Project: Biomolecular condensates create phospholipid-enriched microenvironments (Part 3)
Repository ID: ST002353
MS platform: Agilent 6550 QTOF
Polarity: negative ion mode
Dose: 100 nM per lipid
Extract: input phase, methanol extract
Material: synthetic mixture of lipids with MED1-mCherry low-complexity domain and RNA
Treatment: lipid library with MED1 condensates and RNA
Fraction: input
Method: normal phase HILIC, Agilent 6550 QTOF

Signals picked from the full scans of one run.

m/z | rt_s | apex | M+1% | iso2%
344.998 | 36 | 1.9e6 | 19 | 16
116.929 | 36 | 9.7e5 | - | -
267.015 | 36 | 8.9e5 | - | -
253.001 | 36 | 7.5e5 | - | -
340.001 | 36 | 5.3e5 | 27 | -
249.999 | 36 | 3.3e5 | - | -
304.010 | 36 | 2.7e5 | - | -
636.087 | 36 | 1.6e5 | 53 | -
241.000 | 36 | 1.4e5 | - | -
223.024 | 36 | 1.4e5 | - | -
117.929 | 36 | 1.2e5 | - | -
125.996 | 36 | 1.1e5 | - | -
359.991 | 36 | 1.0e5 | - | -
209.011 | 36 | 9.8e4 | - | -
260.020 | 36 | 6.8e4 | - | -
234.005 | 37 | 1.0e7 | 10 | 1
326.031 | 37 | 9.0e6 | 17 | 3
190.015 | 37 | 3.1e6 | 10 | -
252.015 | 37 | 1.7e6 | - | -
282.041 | 37 | 9.5e5 | 17 | -
59.014 | 37 | 8.4e5 | - | -
417.072 | 37 | 8.3e5 | - | -
358.056 | 37 | 6.3e5 | 21 | -
285.989 | 37 | 6.2e5 | 16 | -
418.032 | 37 | 5.5e5 | 21 | -
162.020 | 37 | 5.5e5 | - | -
316.044 | 37 | 5.2e5 | - | -
305.099 | 37 | 4.9e5 | 13 | -
360.035 | 37 | 4.2e5 | - | -
255.233 | 37 | 4.2e5 | - | -
264.015 | 37 | 3.6e5 | 16 | -
266.030 | 37 | 3.6e5 | - | -
358.020 | 37 | 3.0e5 | 27 | -
374.015 | 37 | 2.8e5 | 23 | -
268.013 | 37 | 2.5e5 | - | -
146.025 | 37 | 2.5e5 | - | -
376.030 | 37 | 2.3e5 | - | -
225.004 | 37 | 2.2e5 | - | -
607.132 | 37 | 2.0e5 | 25 | -
578.078 | 37 | 1.9e5 | 27 | -
650.099 | 37 | 1.6e5 | 31 | -
248.020 | 37 | 1.6e5 | - | -
300.050 | 37 | 1.6e5 | - | -
208.025 | 37 | 1.6e5 | - | -
343.000 | 37 | 1.4e5 | - | -
356.040 | 37 | 1.4e5 | - | -
332.005 | 37 | 1.4e5 | - | -
164.035 | 37 | 1.3e5 | - | -
388.031 | 37 | 1.3e5 | - | -
639.092 | 37 | 1.2e5 | - | -
165.020 | 37 | 1.2e5 | - | -
269.248 | 37 | 1.1e5 | - | -
254.045 | 37 | 1.1e5 | - | -
224.021 | 37 | 1.1e5 | - | -
390.046 | 37 | 1.0e5 | - | -
349.001 | 37 | 1.0e5 | - | -
206.010 | 37 | 1.0e5 | - | -
658.066 | 37 | 9.9e4 | - | -
386.087 | 37 | 9.5e4 | - | -
190.998 | 37 | 9.4e4 | - | -
239.020 | 37 | 8.8e4 | - | -
220.025 | 37 | 8.7e4 | - | -
364.030 | 37 | 8.4e4 | - | -
158.939 | 37 | 8.2e4 | - | -
173.000 | 37 | 7.8e4 | - | -
314.030 | 37 | 7.6e4 | - | -
115.921 | 37 | 7.4e4 | - | -
374.048 | 37 | 7.2e4 | - | -
295.039 | 37 | 7.0e4 | - | -
241.217 | 37 | 7.0e4 | - | -
140.983 | 37 | 7.0e4 | - | -
377.024 | 37 | 6.8e4 | - | -
222.040 | 37 | 6.7e4 | - | -
390.012 | 37 | 6.3e4 | - | -
332.040 | 37 | 6.2e4 | - | -
324.032 | 37 | 6.2e4 | - | -
348.035 | 37 | 6.2e4 | - | -
140.003 | 37 | 6.1e4 | - | -
219.488 | 37 | 5.8e4 | - | -
88.004 | 37 | 5.7e4 | - | -
375.045 | 37 | 5.7e4 | - | -
433.063 | 37 | 5.5e4 | - | -
284.000 | 37 | 5.4e4 | - | -
419.075 | 37 | 5.4e4 | - | -
356.007 | 37 | 5.4e4 | - | -
334.024 | 37 | 5.1e4 | - | -
641.087 | 37 | 5.0e4 | - | -
240.016 | 37 | 5.0e4 | - | -
405.022 | 37 | 4.9e4 | - | -
632.086 | 37 | 4.9e4 | - | -
294.060 | 37 | 4.9e4 | - | -
330.026 | 37 | 4.8e4 | - | -
233.020 | 37 | 4.8e4 | - | -
416.037 | 37 | 4.5e4 | - | -
454.002 | 37 | 4.5e4 | - | -
197.012 | 37 | 4.4e4 | - | -
372.032 | 37 | 4.2e4 | - | -
99.009 | 37 | 4.1e4 | - | -
297.279 | 37 | 4.0e4 | - | -
313.065 | 38 | 2.9e5 | 21 | -
